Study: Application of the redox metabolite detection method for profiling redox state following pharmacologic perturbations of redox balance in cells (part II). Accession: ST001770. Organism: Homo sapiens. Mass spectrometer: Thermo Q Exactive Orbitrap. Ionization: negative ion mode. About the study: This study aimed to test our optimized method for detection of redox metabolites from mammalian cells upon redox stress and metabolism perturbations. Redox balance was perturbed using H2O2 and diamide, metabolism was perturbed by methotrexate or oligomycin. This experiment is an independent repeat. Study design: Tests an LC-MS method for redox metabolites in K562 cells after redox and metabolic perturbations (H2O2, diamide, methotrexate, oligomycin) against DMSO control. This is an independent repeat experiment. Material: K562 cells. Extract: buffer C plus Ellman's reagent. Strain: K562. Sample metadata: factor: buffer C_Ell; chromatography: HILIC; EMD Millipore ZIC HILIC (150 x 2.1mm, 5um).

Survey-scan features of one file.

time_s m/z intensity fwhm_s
527 190.018 1.2e5 9
527 155.059 1.1e5 19
527 376.139 9.6e4 11
527 228.965 7.6e4 9
527 353.037 7.5e4 19
527 513.199 6.9e4 10
527 446.108 6.7e4 15
527 693.267 6.5e4 9
527 356.112 6.3e4 9
527 442.126 6.0e4 9
527 241.145 5.6e4 11
527 552.177 5.5e4 6
528 554.213 2.9e5 11
528 302.101 2.3e5 12
528 550.179 6.0e4 13
529 155.066 8.0e5 19
529 664.120 5.8e5 13
529 283.114 4.8e5 10
529 163.074 4.7e5 24
529 89.044 4.0e5 13
529 328.079 3.6e5 13
529 188.021 3.5e5 19
529 211.002 2.6e5 15
529 304.079 2.5e5 12
529 152.044 2.4e5 15
529 588.176 2.3e5 18
529 241.072 2.1e5 9
529 346.090 2.0e5 13
529 295.885 1.8e5 11
529 140.982 1.7e5 19
529 289.124 1.7e5 10
529 181.027 1.6e5 13
529 254.016 1.5e5 15
529 775.343 1.3e5 9
529 167.012 1.3e5 9
529 331.556 1.1e5 12
529 386.123 1.1e5 16
529 445.124 1.1e5 11
529 358.128 1.1e5 11
529 86.025 1.1e5 17
